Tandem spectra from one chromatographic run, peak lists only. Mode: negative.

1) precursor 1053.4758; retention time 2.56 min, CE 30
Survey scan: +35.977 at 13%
moz = [92.930, 94.924, 116.929, 144.868, 993.491, 1015.488, 1015.531, 1017.448, 1017.506]
int = [0.030, 0.659, 0.085, 0.075, 0.198, 0.300, 0.050, 0.100, 1.000]

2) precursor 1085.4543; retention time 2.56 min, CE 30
moz = [126.986, 128.895, 148.863, 152.883, 152.938, 989.486, 1025.429, 1047.435, 1049.409, 1049.462, 1085.451]
int = [0.022, 0.102, 0.073, 0.308, 0.025, 0.846, 0.191, 0.290, 0.129, 1.000, 0.197]

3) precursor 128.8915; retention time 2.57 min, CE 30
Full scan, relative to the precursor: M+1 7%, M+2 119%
moz = [128.898]
int = [1.000]

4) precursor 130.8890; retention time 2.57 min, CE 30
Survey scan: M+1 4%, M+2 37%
moz = [130.889]
int = [1.000]

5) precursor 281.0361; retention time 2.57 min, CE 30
moz = [42.000, 110.025, 111.022, 122.026, 146.865, 152.033, 200.050, 243.058]
int = [0.162, 0.822, 0.901, 0.157, 0.691, 0.352, 0.202, 1.000]

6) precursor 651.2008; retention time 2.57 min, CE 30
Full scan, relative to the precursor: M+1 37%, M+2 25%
moz = [253.217, 356.989, 358.993, 397.129, 613.219, 613.243, 613.269, 615.223]
int = [0.019, 0.127, 0.127, 0.047, 0.246, 0.203, 0.072, 1.000]

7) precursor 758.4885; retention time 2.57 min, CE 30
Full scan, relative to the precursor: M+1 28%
moz = [293.173, 311.179, 464.316, 708.468, 740.479, 758.493]
int = [0.005, 0.013, 0.010, 0.020, 0.008, 1.000]

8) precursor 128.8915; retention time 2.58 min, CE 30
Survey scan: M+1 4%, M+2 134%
moz = [128.894]
int = [1.000]

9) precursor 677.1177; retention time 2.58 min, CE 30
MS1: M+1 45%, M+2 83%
moz = [503.155, 529.148, 537.148, 539.138, 546.345, 565.125, 569.152, 569.174, 595.254, 597.155, 605.154, 639.156, 641.145, 677.118]
int = [0.008, 0.094, 0.016, 0.039, 0.016, 0.507, 0.016, 0.049, 0.008, 0.112, 0.042, 0.034, 0.621, 1.000]

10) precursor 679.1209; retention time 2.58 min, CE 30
moz = [539.125, 539.138, 541.142, 565.126, 567.094, 567.125, 568.109, 571.167, 597.141, 597.173, 599.132, 599.156, 605.152, 625.126, 629.412, 629.428, 641.128, 641.155, 643.130, 643.219, 679.120]
int = [0.006, 0.017, 0.022, 0.151, 0.020, 0.211, 0.006, 0.034, 0.023, 0.035, 0.012, 0.082, 0.006, 0.018, 0.024, 0.039, 0.024, 0.088, 0.262, 0.006, 1.000]

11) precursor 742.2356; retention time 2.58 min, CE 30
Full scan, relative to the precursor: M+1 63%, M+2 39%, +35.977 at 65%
moz = [134.048, 134.079, 503.186, 531.160, 531.194, 535.182, 547.167, 563.193, 575.153, 607.175, 643.142, 668.485, 692.454, 692.474]
int = [1.000, 0.013, 0.058, 0.318, 0.013, 0.027, 0.020, 0.021, 0.014, 0.680, 0.015, 0.022, 0.023, 0.057]

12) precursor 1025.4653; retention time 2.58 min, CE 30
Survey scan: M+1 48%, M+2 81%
moz = [92.928, 94.924, 275.190, 379.134, 397.138, 653.237, 655.322, 655.333, 673.347, 695.298, 731.284, 733.296, 931.530, 931.554, 931.582, 989.469, 989.507, 991.467, 991.503, 991.533, 991.555]
int = [1.000, 0.102, 0.022, 0.064, 0.182, 0.017, 0.075, 0.100, 0.034, 0.034, 0.018, 0.053, 0.319, 0.060, 0.020, 0.699, 0.257, 0.103, 0.062, 0.123, 0.021]

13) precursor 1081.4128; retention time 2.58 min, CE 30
moz = [124.991, 144.877, 146.870, 148.855, 148.865, 150.886, 1045.419]
int = [0.403, 0.062, 0.437, 0.126, 0.692, 0.190, 1.000]

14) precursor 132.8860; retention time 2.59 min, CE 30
moz = [97.930]
int = [1.000]

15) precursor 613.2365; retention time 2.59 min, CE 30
moz = [356.992, 555.286, 613.237]
int = [0.078, 1.000, 0.223]

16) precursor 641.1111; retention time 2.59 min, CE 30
moz = [152.995, 555.284, 609.198]
int = [0.401, 0.954, 1.000]

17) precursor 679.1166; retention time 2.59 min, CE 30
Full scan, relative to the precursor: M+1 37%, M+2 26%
moz = [410.311, 529.143, 531.162, 537.121, 539.127, 565.100, 565.124, 565.307, 567.119, 567.162, 571.159, 583.137, 584.373, 599.134, 599.169, 605.142, 629.424, 641.119, 641.147, 643.141, 643.176, 679.120]
int = [0.008, 0.029, 0.029, 0.007, 0.036, 0.010, 0.167, 0.015, 0.310, 0.040, 0.040, 0.010, 0.015, 0.036, 0.026, 0.026, 0.081, 0.011, 0.146, 0.254, 0.011, 1.000]

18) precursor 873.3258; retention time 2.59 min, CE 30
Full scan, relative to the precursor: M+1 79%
moz = [247.766, 248.968, 249.257, 250.096, 250.108, 250.948, 251.245, 251.809, 252.101, 252.877, 252.966, 253.156, 265.146, 410.304]
int = [0.010, 0.091, 0.010, 0.010, 0.020, 0.015, 0.051, 0.066, 0.081, 0.010, 0.031, 0.031, 1.000, 0.013]

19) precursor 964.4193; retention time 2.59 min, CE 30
moz = [397.132, 633.345, 672.338, 923.562]
int = [0.112, 0.035, 0.145, 1.000]

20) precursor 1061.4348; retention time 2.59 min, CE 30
moz = [128.892, 130.885, 150.863, 964.455, 989.477, 1025.454, 1043.505]
int = [0.674, 0.071, 0.102, 0.194, 0.065, 1.000, 0.202]

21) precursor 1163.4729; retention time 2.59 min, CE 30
moz = [555.283, 555.333, 1163.474]
int = [0.823, 0.015, 1.000]

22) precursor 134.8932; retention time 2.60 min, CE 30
moz = [41.017, 64.004, 65.005, 65.015, 66.019, 68.028, 69.028, 80.030, 92.026, 93.028, 97.933, 99.926, 107.036, 108.040, 134.896]
int = [0.012, 0.011, 0.019, 0.061, 0.125, 0.035, 0.049, 0.017, 0.072, 0.270, 0.023, 0.390, 0.184, 1.000, 0.123]

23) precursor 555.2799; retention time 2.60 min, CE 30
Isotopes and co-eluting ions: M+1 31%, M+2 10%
moz = [225.006, 555.283]
int = [0.010, 1.000]

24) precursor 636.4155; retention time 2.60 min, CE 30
moz = [171.098, 199.132, 217.138, 436.268, 510.272, 555.285, 636.418]
int = [0.016, 0.046, 0.011, 0.022, 0.034, 1.000, 0.174]

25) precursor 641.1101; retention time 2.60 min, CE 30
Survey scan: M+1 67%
moz = [565.141, 597.154, 605.287]
int = [0.645, 0.662, 1.000]

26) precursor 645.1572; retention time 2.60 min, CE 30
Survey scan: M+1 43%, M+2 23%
moz = [503.168, 505.175, 531.165, 532.165, 533.169, 535.190, 537.201, 549.170, 551.168, 563.190, 565.193, 575.153, 577.160, 607.182, 609.185, 643.152, 645.158]
int = [0.018, 0.025, 0.548, 0.017, 0.523, 0.020, 0.015, 0.012, 0.006, 0.064, 0.055, 0.013, 0.016, 0.340, 0.323, 0.009, 1.000]

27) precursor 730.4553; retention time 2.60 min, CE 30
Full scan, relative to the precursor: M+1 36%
moz = [283.144, 293.169, 311.186, 436.283, 464.294, 494.225, 531.165, 532.164, 533.150, 533.171, 563.190, 565.203, 607.184, 609.167, 609.198, 645.156, 662.465, 680.411, 680.439, 730.464]
int = [0.014, 0.013, 0.018, 0.007, 0.011, 0.013, 0.068, 0.007, 0.014, 0.047, 0.017, 0.009, 0.031, 0.040, 0.011, 0.101, 0.005, 0.008, 0.043, 1.000]

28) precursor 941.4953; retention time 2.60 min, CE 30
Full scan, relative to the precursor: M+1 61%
moz = [905.522, 941.503]
int = [0.008, 1.000]

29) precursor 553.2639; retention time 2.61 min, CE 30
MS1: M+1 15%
moz = [129.016, 225.015, 553.271]
int = [0.006, 0.006, 1.000]

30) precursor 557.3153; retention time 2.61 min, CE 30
moz = [555.517]
int = [1.000]

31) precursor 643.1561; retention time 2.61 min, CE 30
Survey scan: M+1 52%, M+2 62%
moz = [503.172, 505.187, 531.167, 535.197, 549.177, 563.192, 575.156, 607.183, 643.160]
int = [0.038, 0.014, 1.000, 0.036, 0.015, 0.116, 0.031, 0.645, 0.872]

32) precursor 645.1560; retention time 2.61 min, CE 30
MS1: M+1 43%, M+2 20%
moz = [503.172, 505.174, 531.168, 532.168, 533.170, 535.198, 537.199, 549.174, 551.172, 563.193, 565.194, 575.157, 577.159, 607.183, 609.187, 643.165, 645.160]
int = [0.022, 0.029, 0.592, 0.023, 0.500, 0.020, 0.014, 0.011, 0.007, 0.065, 0.054, 0.014, 0.012, 0.347, 0.323, 0.008, 1.000]

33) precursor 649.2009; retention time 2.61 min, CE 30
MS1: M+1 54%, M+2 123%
moz = [356.991, 375.001, 531.146, 531.165, 533.160, 534.159, 535.172, 537.188, 563.196, 565.207, 577.273, 607.171, 607.191, 609.181, 611.150, 611.187, 611.227, 611.290, 613.230, 645.164]
int = [0.142, 0.024, 0.013, 0.050, 0.088, 0.023, 0.104, 0.026, 0.024, 0.012, 0.018, 0.027, 0.036, 0.049, 0.015, 0.088, 0.018, 0.012, 1.000, 0.168]

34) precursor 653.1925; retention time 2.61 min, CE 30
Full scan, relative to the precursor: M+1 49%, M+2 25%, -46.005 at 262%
moz = [357.986, 358.988, 360.986, 377.000, 531.163, 607.159, 613.230, 615.226, 615.271, 617.180, 617.221]
int = [0.080, 0.145, 0.110, 0.072, 0.152, 0.026, 0.137, 1.000, 0.059, 0.026, 0.690]

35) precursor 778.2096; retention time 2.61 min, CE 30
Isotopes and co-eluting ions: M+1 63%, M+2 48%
moz = [134.048, 531.163, 607.183, 643.158, 742.233]
int = [0.024, 0.029, 0.099, 1.000, 0.019]

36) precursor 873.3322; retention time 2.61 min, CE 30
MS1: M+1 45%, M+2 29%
moz = [265.146, 265.181, 271.153, 607.184, 607.196, 643.145, 643.164, 787.566, 821.565, 873.324]
int = [1.000, 0.019, 0.033, 0.020, 0.030, 0.081, 0.096, 0.056, 0.011, 0.136]

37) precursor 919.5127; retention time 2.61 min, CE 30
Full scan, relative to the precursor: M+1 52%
moz = [625.347, 883.518, 883.551, 919.518]
int = [0.005, 0.007, 0.011, 1.000]

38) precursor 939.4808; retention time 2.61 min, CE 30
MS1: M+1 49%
moz = [247.170, 397.119, 655.338, 889.536, 889.575, 903.470, 919.507, 919.534, 919.557, 939.481]
int = [0.006, 0.008, 0.011, 0.011, 0.006, 0.014, 0.058, 0.020, 0.009, 1.000]

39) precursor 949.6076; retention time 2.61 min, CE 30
moz = [397.135, 633.339, 653.367, 889.564, 889.595, 913.533, 913.579, 939.493]
int = [0.465, 0.563, 0.299, 0.813, 0.870, 0.294, 1.000, 0.597]

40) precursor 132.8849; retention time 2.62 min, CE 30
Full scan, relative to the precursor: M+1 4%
moz = [97.926, 132.888]
int = [0.143, 1.000]

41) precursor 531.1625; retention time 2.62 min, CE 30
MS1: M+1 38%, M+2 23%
moz = [256.242, 481.309, 481.334, 495.237, 531.165]
int = [0.013, 0.029, 0.007, 0.011, 1.000]

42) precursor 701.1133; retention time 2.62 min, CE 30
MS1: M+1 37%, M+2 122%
moz = [92.928, 561.171, 562.126, 589.165, 589.189, 607.121, 607.166, 623.158, 625.064, 625.088, 629.145, 629.184, 638.144, 641.134, 643.151, 643.176, 643.195, 665.126, 665.151, 665.169, 665.196, 701.121]
int = [1.000, 0.058, 0.066, 0.045, 0.060, 0.045, 0.061, 0.061, 0.015, 0.015, 0.062, 0.031, 0.093, 0.093, 0.172, 0.031, 0.047, 0.127, 0.135, 0.032, 0.016, 0.269]

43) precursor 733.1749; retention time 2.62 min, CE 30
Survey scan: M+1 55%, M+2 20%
moz = [94.981, 122.976, 124.991, 733.182]
int = [0.015, 0.016, 1.000, 0.022]

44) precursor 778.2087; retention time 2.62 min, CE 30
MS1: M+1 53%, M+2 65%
moz = [134.046, 531.169, 607.182, 643.158, 742.237]
int = [0.034, 0.036, 0.109, 1.000, 0.027]

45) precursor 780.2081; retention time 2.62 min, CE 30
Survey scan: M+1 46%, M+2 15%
moz = [134.048, 531.166, 533.163, 607.180, 609.172, 643.159, 644.157, 645.159, 742.233, 744.241]
int = [0.018, 0.026, 0.021, 0.060, 0.052, 0.019, 0.046, 1.000, 0.020, 0.021]

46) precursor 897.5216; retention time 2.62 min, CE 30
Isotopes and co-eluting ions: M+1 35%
moz = [253.212, 861.551, 894.672, 897.532]
int = [0.008, 0.030, 0.010, 1.000]

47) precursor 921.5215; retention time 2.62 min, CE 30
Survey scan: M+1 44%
moz = [397.135, 861.543, 883.546, 885.560, 897.511, 921.522]
int = [0.006, 0.009, 0.007, 0.008, 0.005, 1.000]

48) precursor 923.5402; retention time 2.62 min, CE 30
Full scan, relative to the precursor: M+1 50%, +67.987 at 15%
moz = [253.215, 633.347, 887.559, 887.591, 921.510, 923.548]
int = [0.005, 0.012, 0.013, 0.006, 0.011, 1.000]

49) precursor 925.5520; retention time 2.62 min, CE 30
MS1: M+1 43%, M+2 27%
moz = [887.564, 889.593, 922.599, 923.554, 925.562]
int = [0.014, 0.013, 0.005, 0.024, 1.000]

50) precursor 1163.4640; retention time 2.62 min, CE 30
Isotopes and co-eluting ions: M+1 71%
moz = [555.283, 925.553, 1159.745, 1163.474]
int = [0.810, 0.024, 0.016, 1.000]

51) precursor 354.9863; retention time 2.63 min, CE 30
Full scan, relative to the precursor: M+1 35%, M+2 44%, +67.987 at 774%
moz = [66.002, 87.975, 89.969, 125.949, 142.976]
int = [0.543, 0.706, 0.317, 0.938, 1.000]

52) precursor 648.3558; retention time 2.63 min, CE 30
moz = [201.148, 464.329, 505.165, 506.170, 507.174, 508.175, 532.166, 533.168, 534.168, 535.178, 536.172, 538.180, 538.207, 552.190, 566.198, 578.149, 578.177, 610.184, 612.188]
int = [0.013, 0.011, 0.014, 0.026, 0.011, 0.012, 0.022, 0.046, 1.000, 0.027, 0.078, 0.012, 0.018, 0.017, 0.093, 0.020, 0.011, 0.682, 0.043]

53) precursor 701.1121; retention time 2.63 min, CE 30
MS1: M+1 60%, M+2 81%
moz = [92.927, 503.162, 531.137, 531.159, 531.178, 561.157, 561.185, 563.183, 589.176, 607.133, 607.167, 623.155, 625.065, 629.161, 629.210, 643.136, 643.157, 661.150, 663.171, 665.131, 665.160, 701.106]
int = [1.000, 0.018, 0.056, 0.122, 0.112, 0.058, 0.058, 0.039, 0.138, 0.100, 0.450, 0.142, 0.102, 0.204, 0.020, 0.041, 0.165, 0.083, 0.063, 0.324, 0.063, 0.473]

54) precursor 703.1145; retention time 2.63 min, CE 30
moz = [92.927, 94.926, 94.983, 531.152, 531.172, 561.188, 563.187, 589.097, 591.111, 607.124, 607.170, 609.107, 623.132, 623.170, 627.063, 643.133, 645.163, 665.133, 665.165, 667.115, 667.170, 703.112]
int = [0.401, 0.791, 0.082, 0.303, 0.124, 0.085, 0.171, 0.116, 0.146, 0.089, 0.339, 0.207, 0.090, 0.060, 0.060, 0.243, 0.122, 0.062, 0.062, 0.433, 0.186, 1.000]

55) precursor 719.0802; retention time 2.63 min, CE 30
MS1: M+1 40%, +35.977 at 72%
moz = [110.898, 531.147, 607.169, 607.201, 643.150, 645.157, 683.082, 683.192]
int = [0.059, 0.043, 0.185, 0.139, 0.095, 1.000, 0.196, 0.147]

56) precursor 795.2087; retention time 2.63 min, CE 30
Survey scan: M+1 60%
moz = [99.009, 128.893, 187.027]
int = [0.524, 0.133, 1.000]

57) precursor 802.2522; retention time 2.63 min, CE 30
moz = [134.048, 191.008, 531.162, 549.167, 575.148, 605.245, 607.180, 607.219, 643.155, 667.160, 667.200, 742.206, 742.237, 752.525, 752.559]
int = [0.110, 0.042, 0.272, 0.058, 0.059, 0.030, 0.776, 0.060, 0.047, 0.079, 1.000, 0.050, 0.209, 0.051, 0.379]

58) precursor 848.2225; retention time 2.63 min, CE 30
moz = [166.044, 196.060, 531.163, 607.164, 607.183, 607.210, 804.221, 804.258]
int = [0.070, 0.909, 0.374, 1.000, 0.934, 0.533, 0.153, 0.844]

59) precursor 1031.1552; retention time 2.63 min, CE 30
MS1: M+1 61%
moz = [422.977]
int = [1.000]

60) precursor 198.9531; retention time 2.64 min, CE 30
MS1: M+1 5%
moz = [43.002, 94.030, 116.925]
int = [1.000, 0.134, 0.600]

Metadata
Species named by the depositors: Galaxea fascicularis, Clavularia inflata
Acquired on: ABI Sciex 6600 TripleTOF
Study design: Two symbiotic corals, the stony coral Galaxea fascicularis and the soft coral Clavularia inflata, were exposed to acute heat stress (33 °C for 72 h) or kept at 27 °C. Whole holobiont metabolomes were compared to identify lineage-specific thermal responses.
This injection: treatment: control (27 °C); time: 72 h; material: whole coral holobiont; method: HILIC, negative mode; chromatography: HILIC; ACQUITY UPLC BEH Amide (100 x 2.1mm,1.7um)
Title: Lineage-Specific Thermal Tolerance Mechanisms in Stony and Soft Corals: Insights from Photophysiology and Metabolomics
